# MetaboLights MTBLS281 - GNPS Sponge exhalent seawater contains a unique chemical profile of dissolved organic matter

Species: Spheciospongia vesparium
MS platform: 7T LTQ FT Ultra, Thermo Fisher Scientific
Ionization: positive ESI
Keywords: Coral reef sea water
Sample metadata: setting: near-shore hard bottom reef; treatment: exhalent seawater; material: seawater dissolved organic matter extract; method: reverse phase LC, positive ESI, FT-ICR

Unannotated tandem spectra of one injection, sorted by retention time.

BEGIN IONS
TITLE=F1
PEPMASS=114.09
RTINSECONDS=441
72.905 999
95.989 846
78.928 538
96.909 255
71.963 107
86.064 71
70.905 55
84.081 46
END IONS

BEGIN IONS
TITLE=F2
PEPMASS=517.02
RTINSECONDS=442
499.129 999
498.163 719
332.046 206
272.997 182
472.022 172
481.210 172
500.239 136
480.257 126
473.278 113
471.035 111
454.173 77
507.243 75
452.884 75
436.175 63
457.784 62
482.226 61
507.872 57
457.050 53
END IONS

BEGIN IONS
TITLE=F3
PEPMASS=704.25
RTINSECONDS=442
686.494 999
685.921 695
660.330 274
642.212 260
668.020 209
643.036 153
668.927 136
692.055 116
514.314 111
256.230 110
650.036 108
641.087 90
673.963 84
651.060 84
438.316 82
465.679 79
407.781 72
374.090 65
END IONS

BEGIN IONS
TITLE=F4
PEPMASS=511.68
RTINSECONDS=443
493.188 999
494.166 707
467.151 182
476.167 173
475.047 170
468.175 134
446.992 86
466.189 65
450.204 65
449.092 65
502.155 62
494.992 62
457.188 57
465.008 55
451.120 44
503.498 43
431.119 41
477.130 40
END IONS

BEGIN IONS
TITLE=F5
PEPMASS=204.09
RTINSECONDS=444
185.977 999
125.944 259
167.918 168
162.038 112
176.001 101
187.004 70
144.035 62
169.173 52
137.988 46
130.002 45
157.965 41
135.047 33
120.097 31
END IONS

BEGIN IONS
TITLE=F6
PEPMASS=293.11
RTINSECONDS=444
275.132 999
147.023 438
274.150 272
247.055 102
249.090 97
246.097 76
276.115 60
233.027 57
248.112 51
265.165 45
261.082 43
262.106 40
231.104 40
232.142 36
257.047 35
END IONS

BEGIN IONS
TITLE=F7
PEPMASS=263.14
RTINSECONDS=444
245.077 999
246.068 177
115.923 169
219.033 136
217.062 125
220.946 76
235.036 72
190.092 67
233.126 66
218.042 65
244.145 57
230.941 57
203.038 53
254.283 50
204.226 50
120.111 48
201.134 43
220.003 40
END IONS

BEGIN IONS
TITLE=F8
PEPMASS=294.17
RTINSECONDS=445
276.096 999
277.097 165
275.122 156
248.070 115
234.155 102
250.114 96
258.005 73
262.062 67
148.090 61
265.997 53
232.242 43
235.165 39
249.165 39
194.038 38
233.084 37
284.855 37
208.102 37
138.030 36
END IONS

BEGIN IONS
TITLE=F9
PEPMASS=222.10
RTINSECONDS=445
204.045 999
147.962 385
129.997 353
203.124 261
116.025 254
97.959 109
87.905 100
144.025 97
146.945 38
162.034 35
END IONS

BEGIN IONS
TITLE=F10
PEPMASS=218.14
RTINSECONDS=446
183.016 999
200.917 647
200.052 298
171.982 112
167.960 81
189.922 66
186.026 55
176.102 47
174.079 46
125.963 32
173.066 30
END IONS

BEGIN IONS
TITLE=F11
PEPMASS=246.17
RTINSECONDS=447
228.017 999
228.945 140
218.091 118
200.227 117
210.151 81
204.089 73
186.028 72
202.048 67
183.062 58
214.013 40
205.157 32
187.142 31
END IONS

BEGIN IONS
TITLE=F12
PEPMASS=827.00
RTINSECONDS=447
808.580 999
807.872 484
809.366 260
782.989 259
782.254 149
540.178 136
672.519 129
795.386 94
773.489 93
791.120 83
371.241 81
446.002 79
432.119 72
804.161 70
744.196 68
815.149 64
651.564 63
794.399 62
END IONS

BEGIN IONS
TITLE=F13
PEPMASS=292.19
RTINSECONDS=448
274.041 999
275.090 316
248.091 250
246.090 223
247.105 137
232.072 111
214.994 109
257.074 108
264.024 106
233.032 81
259.970 78
229.068 65
193.049 63
230.175 59
228.141 54
161.192 54
256.024 49
218.165 45
END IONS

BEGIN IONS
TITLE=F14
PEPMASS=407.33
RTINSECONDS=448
389.051 999
390.228 396
363.214 160
370.909 122
361.093 108
362.006 87
372.238 75
348.098 69
364.219 68
346.255 60
342.883 58
347.118 55
334.120 51
378.818 51
345.118 50
389.681 49
398.785 48
353.111 36
END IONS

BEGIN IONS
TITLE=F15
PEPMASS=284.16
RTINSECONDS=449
266.089 999
240.170 141
248.112 125
224.102 85
222.060 73
267.001 72
169.957 59
238.173 49
265.173 45
END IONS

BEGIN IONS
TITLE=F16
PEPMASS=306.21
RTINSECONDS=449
288.074 999
289.141 470
260.119 160
262.089 133
246.086 90
244.071 76
270.095 65
220.016 62
247.183 61
261.040 57
278.161 51
242.030 46
245.118 45
287.189 44
274.042 44
232.236 43
206.178 37
214.188 35
END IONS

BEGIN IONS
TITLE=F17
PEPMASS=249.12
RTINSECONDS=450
231.103 999
203.027 224
205.036 147
231.981 71
188.065 69
230.174 56
189.046 40
190.109 37
217.073 31
END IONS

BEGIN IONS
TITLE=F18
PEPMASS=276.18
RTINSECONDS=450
258.070 999
232.129 156
259.076 155
248.219 106
230.057 102
240.027 91
172.176 81
231.101 65
244.143 65
216.096 55
218.173 45
201.983 36
174.025 34
247.138 33
END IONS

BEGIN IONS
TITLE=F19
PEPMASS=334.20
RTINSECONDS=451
316.184 999
236.116 477
317.102 265
290.205 204
288.144 186
298.202 114
254.190 83
272.170 70
299.266 67
306.237 65
274.111 62
289.028 59
302.075 57
305.182 43
304.202 41
221.188 38
291.169 35
248.020 31
END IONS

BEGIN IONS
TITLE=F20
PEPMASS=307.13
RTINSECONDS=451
289.026 999
288.180 418
290.135 232
262.099 177
245.282 172
261.088 164
263.058 155
247.119 148
271.076 133
275.098 126
260.165 91
248.055 79
264.217 71
244.109 61
277.199 60
232.073 50
272.177 47
246.078 47
END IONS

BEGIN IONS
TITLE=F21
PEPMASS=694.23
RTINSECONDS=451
676.127 999
677.004 351
684.717 231
658.011 221
650.144 185
648.160 140
633.447 125
672.159 113
458.308 112
679.067 110
622.298 96
630.200 89
640.013 85
548.228 82
672.755 77
632.056 76
564.316 67
573.503 65
END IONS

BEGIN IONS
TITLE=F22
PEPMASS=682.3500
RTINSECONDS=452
664.044 999
672.880 260
665.068 245
646.188 141
450.659 107
638.387 107
647.073 104
637.071 104
659.726 94
601.078 86
623.644 83
479.785 80
639.399 79
620.312 78
665.871 77
522.120 68
660.254 66
673.856 66
END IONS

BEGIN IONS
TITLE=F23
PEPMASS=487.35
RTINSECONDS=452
468.965 999
470.188 557
443.205 277
450.888 145
477.687 116
444.135 113
451.830 109
442.214 101
423.058 89
478.710 84
428.311 83
425.173 68
469.552 62
445.357 60
361.078 59
399.006 57
459.942 51
407.032 48
END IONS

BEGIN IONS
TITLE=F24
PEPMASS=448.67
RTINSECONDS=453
431.083 999
430.152 944
413.047 209
404.039 184
405.231 172
403.096 122
411.998 97
432.202 96
402.113 80
387.188 74
386.146 72
388.157 59
395.112 53
385.014 51
390.159 46
417.001 41
401.227 37
374.039 37
END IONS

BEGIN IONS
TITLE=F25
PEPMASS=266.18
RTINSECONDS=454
178.077 999
248.071 750
220.181 109
222.179 75
233.992 61
206.223 59
230.101 58
249.090 55
221.073 39
207.116 34
238.095 30
END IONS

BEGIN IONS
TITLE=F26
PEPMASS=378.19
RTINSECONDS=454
360.218 999
361.154 415
359.184 313
334.225 216
332.085 145
318.152 133
342.110 123
333.178 116
343.162 81
259.153 72
319.172 72
288.335 62
317.189 59
316.217 57
272.080 52
335.101 51
355.796 47
260.299 46
END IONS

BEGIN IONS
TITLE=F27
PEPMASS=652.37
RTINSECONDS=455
634.068 999
635.063 345
616.137 168
608.217 118
590.247 89
617.247 80
598.964 72
491.360 60
621.850 59
570.204 47
333.230 42
554.056 41
547.550 41
549.170 40
629.914 40
594.837 39
598.341 38
642.722 38
END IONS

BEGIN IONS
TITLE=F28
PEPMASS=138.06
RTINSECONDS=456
121.061 999
109.968 717
95.914 702
119.918 644
110.962 346
109.003 243
96.919 180
94.973 88
71.978 79
68.997 74
55.916 67
END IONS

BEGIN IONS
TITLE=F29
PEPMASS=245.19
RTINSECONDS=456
85.952 999
226.981 770
199.115 392
131.972 175
228.061 143
217.037 83
200.037 82
185.038 64
203.177 55
187.163 50
204.156 48
213.021 47
201.041 43
202.090 40
172.128 33
209.158 30
END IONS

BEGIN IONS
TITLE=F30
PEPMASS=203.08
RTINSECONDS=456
184.995 999
156.974 906
175.059 303
185.954 132
161.130 118
159.099 94
142.040 81
194.151 78
143.021 76
149.961 36
172.093 32
END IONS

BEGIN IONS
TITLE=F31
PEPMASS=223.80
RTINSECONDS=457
206.063 999
205.032 690
178.090 156
165.016 120
164.007 115
149.046 112
149.961 107
177.046 104
163.071 88
181.963 76
207.015 75
130.984 74
115.971 74
179.078 71
194.926 70
148.009 67
196.126 62
179.984 60
END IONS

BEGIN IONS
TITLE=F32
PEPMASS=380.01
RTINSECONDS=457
362.055 999
334.096 127
361.134 125
318.000 95
336.116 95
290.040 83
276.015 62
274.955 48
316.053 40
335.100 36
362.992 36
344.108 34
END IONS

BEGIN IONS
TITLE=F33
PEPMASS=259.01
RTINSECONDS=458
241.030 999
240.133 841
215.110 282
198.083 178
214.024 146
242.223 137
230.157 133
231.012 130
213.074 106
153.988 97
199.202 97
216.022 93
200.064 70
212.255 70
184.121 65
237.019 56
186.033 53
195.079 52
END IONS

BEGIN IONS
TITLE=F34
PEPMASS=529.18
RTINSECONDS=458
511.090 999
512.126 440
510.214 352
519.709 174
493.151 163
485.300 145
467.174 90
484.277 78
483.123 64
466.438 59
457.366 49
465.078 48
449.122 46
520.846 44
486.327 43
455.346 40
439.063 37
520.297 35
END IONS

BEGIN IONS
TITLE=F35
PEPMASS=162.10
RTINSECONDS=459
119.921 999
118.914 319
137.884 55
144.102 50
147.101 31
END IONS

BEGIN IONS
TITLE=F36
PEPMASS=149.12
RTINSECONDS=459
130.909 999
72.958 903
117.026 576
121.056 102
106.949 87
107.905 52
END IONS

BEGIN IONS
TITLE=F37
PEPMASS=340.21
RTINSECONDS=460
322.072 999
282.062 574
264.147 540
323.130 310
296.039 171
304.142 165
294.119 137
280.145 77
312.194 75
295.079 57
307.950 55
265.058 50
278.130 44
222.181 39
252.237 39
281.135 37
260.132 37
262.317 31
END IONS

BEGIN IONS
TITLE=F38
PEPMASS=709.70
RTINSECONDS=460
691.213 999
692.191 424
665.124 215
666.258 209
699.935 125
700.667 115
611.334 105
454.256 94
629.092 92
674.263 87
663.073 71
672.940 64
654.835 63
648.282 61
484.428 59
487.384 55
646.929 55
537.099 50
END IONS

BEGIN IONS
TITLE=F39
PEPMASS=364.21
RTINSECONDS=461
346.141 999
347.075 372
318.023 335
320.131 240
345.117 193
319.104 149
328.042 148
290.115 89
329.074 82
336.144 75
302.092 74
300.140 69
305.189 66
304.199 63
303.157 58
306.031 52
321.041 51
279.097 50
END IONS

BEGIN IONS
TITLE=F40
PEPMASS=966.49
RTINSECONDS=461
948.180 999
912.474 464
820.209 295
890.256 254
928.824 244
762.982 232
715.543 193
814.793 182
930.473 169
675.571 153
508.487 150
523.803 144
492.337 140
764.201 134
858.488 122
917.537 116
660.417 108
833.324 108
END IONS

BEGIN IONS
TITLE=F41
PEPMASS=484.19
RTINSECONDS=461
466.107 999
467.021 368
465.052 204
440.197 158
474.908 119
448.042 115
438.116 87
449.334 80
439.133 78
423.339 69
421.114 67
452.109 57
447.371 54
369.009 54
421.944 52
441.376 48
424.250 46
408.150 45
END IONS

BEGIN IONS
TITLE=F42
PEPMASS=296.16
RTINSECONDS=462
278.108 999
161.977 959
250.142 146
277.203 145
279.128 134
236.169 124
260.164 84
252.111 68
234.195 57
267.979 56
251.173 55
261.222 53
264.101 49
162.915 47
249.081 44
204.194 39
222.171 39
205.995 31
END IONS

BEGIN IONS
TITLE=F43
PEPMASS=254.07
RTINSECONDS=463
236.100 999
87.944 280
179.936 248
162.105 229
235.090 220
102.005 192
147.997 178
130.068 146
169.935 131
208.059 122
193.931 104
237.081 99
222.196 94
211.955 90
225.052 84
225.999 68
209.036 62
210.161 57
END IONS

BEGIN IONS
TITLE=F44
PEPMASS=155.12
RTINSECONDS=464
94.910 999
136.993 483
72.959 210
113.977 156
127.120 118
109.022 104
112.950 74
138.068 58
99.137 44
END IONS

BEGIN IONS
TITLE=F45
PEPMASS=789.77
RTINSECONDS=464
771.039 999
744.814 647
772.371 574
727.250 297
566.332 286
771.863 281
745.520 270
746.348 266
753.127 170
689.097 163
725.308 148
454.157 145
743.339 132
672.182 131
780.235 129
754.213 127
580.407 127
671.255 112
END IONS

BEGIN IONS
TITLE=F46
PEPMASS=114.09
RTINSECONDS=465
72.903 999
95.892 561
96.936 167
67.970 63
68.982 60
71.960 45
85.980 39
84.027 32
END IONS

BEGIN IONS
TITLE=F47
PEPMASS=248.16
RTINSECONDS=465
230.042 999
202.109 403
198.047 267
200.991 183
187.020 117
231.066 117
220.036 98
204.132 90
184.016 87
239.059 82
206.098 80
229.129 56
176.095 53
212.997 47
218.063 45
166.969 45
203.035 38
187.983 37
END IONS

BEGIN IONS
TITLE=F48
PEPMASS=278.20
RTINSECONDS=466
174.085 999
236.095 230
260.095 167
156.118 76
END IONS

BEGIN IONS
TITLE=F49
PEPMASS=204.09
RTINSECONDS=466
186.016 999
125.958 369
167.989 249
186.968 104
176.087 96
143.979 88
138.021 69
162.080 59
143.046 50
158.032 48
141.991 40
135.920 37
END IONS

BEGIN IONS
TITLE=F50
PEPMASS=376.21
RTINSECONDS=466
358.207 999
314.207 470
359.089 271
315.249 130
357.127 130
330.142 124
332.213 107
331.214 102
316.263 79
348.206 74
312.135 51
341.047 46
340.087 42
333.109 39
286.201 34
313.159 31
END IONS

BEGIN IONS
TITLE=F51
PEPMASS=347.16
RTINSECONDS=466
329.120 999
330.175 371
328.247 287
301.208 210
303.102 171
302.146 168
338.264 104
311.136 78
285.113 77
284.094 74
288.149 70
287.046 69
273.150 64
319.188 59
286.122 57
314.986 55
304.306 51
260.141 46
END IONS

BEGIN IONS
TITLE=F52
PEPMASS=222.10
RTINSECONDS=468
204.024 999
147.984 482
129.933 288
115.990 200
203.033 114
87.918 106
143.984 86
97.968 81
176.086 76
205.108 75
180.042 54
146.920 44
162.073 38
178.009 36
194.094 30
END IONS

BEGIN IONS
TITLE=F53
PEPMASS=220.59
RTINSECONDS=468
202.040 999
203.063 765
177.072 153
175.034 153
192.001 144
176.001 122
174.149 107
178.068 104
146.032 86
179.138 81
161.077 76
193.168 76
204.079 74
163.110 74
160.071 65
188.051 65
163.943 59
191.096 52
END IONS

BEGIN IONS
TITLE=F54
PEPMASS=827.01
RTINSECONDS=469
808.086 999
809.128 638
809.658 317
789.726 194
803.325 157
633.873 147
782.421 134
482.241 94
735.293 92
764.390 92
724.630 85
427.427 82
799.925 79
648.242 78
744.215 78
520.946 73
725.735 69
790.443 67
END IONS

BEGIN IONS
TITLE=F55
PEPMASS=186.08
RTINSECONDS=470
167.939 999
126.078 293
140.083 277
143.894 213
158.037 101
137.988 98
142.155 66
154.167 58
114.151 52
98.114 52
169.010 49
127.154 37
END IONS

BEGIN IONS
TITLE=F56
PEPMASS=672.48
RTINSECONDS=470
654.264 999
655.111 876
628.227 395
610.172 307
636.101 219
629.258 183
611.085 179
637.073 150
653.631 122
640.115 103
657.171 103
627.398 101
584.392 94
566.807 91
596.203 82
510.088 82
640.775 79
601.876 78
END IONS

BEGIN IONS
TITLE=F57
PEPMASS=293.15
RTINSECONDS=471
275.155 999
231.053 107
276.078 99
176.965 94
274.205 79
248.096 59
247.109 58
249.115 47
257.155 45
265.291 37
234.064 34
246.132 33
146.983 30
END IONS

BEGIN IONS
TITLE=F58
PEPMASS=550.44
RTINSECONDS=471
532.128 999
533.066 436
488.125 127
514.993 126
514.173 126
506.152 89
507.211 80
490.238 80
505.078 77
485.920 67
541.095 60
504.098 58
540.545 55
497.036 51
335.095 50
473.930 43
541.652 40
516.139 39
END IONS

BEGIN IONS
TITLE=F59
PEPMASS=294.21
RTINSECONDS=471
276.132 999
277.022 231
248.087 130
250.103 95
234.064 84
258.171 67
236.034 54
266.191 53
275.235 43
285.001 39
232.022 33
261.974 33
251.924 30
END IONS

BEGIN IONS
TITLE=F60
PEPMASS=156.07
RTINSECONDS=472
137.983 999
113.974 890
109.864 233
95.944 178
127.926 160
138.937 102
73.040 54
110.862 46
111.996 46
112.953 44
96.865 35
100.053 35
97.985 31
83.949 30
END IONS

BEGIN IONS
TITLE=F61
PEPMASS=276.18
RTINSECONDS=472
258.115 999
174.199 144
143.068 100
259.049 86
172.176 73
230.021 67
248.190 53
232.117 50
230.997 36
218.131 34
244.111 31
END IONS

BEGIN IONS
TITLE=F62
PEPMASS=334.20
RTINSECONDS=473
316.124 999
317.093 401
288.164 345
290.167 200
289.137 119
298.057 111
272.017 105
306.189 104
274.136 65
275.073 60
262.176 59
226.088 44
276.169 43
230.233 40
246.151 40
273.194 39
302.143 38
205.208 37
END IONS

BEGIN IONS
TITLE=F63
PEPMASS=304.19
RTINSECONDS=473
286.072 999
287.078 330
258.112 221
260.155 164
259.184 91
268.145 75
261.123 67
294.946 63
276.193 60
263.173 58
242.186 55
216.156 55
269.146 49
230.081 46
244.136 42
203.089 41
285.200 40
204.172 34
END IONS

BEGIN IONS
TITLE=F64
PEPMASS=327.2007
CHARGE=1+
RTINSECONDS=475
133.011 999
309.057 749
177.079 379
239.126 303
220.960 250
283.090 248
281.161 232
309.982 161
299.186 82
291.110 76
282.136 72
262.994 68
265.070 68
292.059 39
264.032 34
253.106 34
238.152 33
256.104 32
END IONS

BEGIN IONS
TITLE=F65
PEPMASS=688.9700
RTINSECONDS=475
670.087 999
671.120 481
653.168 248
644.407 220
627.355 162
590.367 147
645.209 134
679.815 128
624.786 125
680.504 123
600.743 117
614.924 112
584.397 106
626.249 106
658.712 85
639.165 82
672.339 81
504.010 72
END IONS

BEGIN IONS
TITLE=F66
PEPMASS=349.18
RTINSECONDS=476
331.137 999
332.094 471
330.269 290
305.193 189
304.201 181
303.162 156
302.199 94
319.305 90
289.068 82
288.318 80
313.121 75
287.163 74
317.085 64
259.070 56
286.338 56
314.200 52
234.066 50
321.309 49
END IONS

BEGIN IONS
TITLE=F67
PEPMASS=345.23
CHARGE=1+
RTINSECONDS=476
328.118 999
327.108 392
248.186 66
300.312 44
234.183 43
309.174 42
301.189 36
302.278 33
310.225 32
END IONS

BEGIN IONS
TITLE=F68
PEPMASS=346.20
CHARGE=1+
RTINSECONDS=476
328.161 999
329.186 783
248.164 387
302.136 355
300.106 193
234.186 135
310.140 127
286.151 102
284.185 78
303.303 76
301.153 75
318.252 71
260.108 60
164.182 59
337.276 57
242.114 56
314.086 53
243.182 52
END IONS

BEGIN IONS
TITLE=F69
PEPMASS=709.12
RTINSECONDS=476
691.267 999
690.200 559
665.337 170
664.334 166
699.844 121
692.629 113
647.178 95
673.239 80
659.377 65
677.316 62
672.687 61
691.913 58
474.709 57
597.786 57
676.515 50
620.216 49
566.570 49
473.337 49
END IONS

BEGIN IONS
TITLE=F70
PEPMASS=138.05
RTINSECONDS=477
109.902 999
96.012 508
120.055 329
121.066 254
111.061 115
97.094 108
68.927 44
108.999 36
END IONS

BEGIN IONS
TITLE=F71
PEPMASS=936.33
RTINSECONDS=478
917.828 999
874.551 532
896.119 529
921.656 492
454.147 459
917.018 445
827.878 340
754.844 295
651.610 292
918.390 274
800.164 271
391.146 257
498.223 254
890.641 241
864.143 218
403.156 188
670.319 187
856.432 173
END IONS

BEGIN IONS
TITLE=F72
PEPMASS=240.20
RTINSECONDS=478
166.035 999
222.073 280
194.099 45
208.027 38
223.040 36
212.123 30
END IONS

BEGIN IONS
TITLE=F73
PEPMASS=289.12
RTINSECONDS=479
271.087 999
253.120 208
245.174 95
270.148 64
228.250 44
243.135 43
261.008 33
END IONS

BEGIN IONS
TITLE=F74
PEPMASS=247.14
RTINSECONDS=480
229.058 999
230.003 58
203.105 49
232.187 48
219.154 39
201.104 36
END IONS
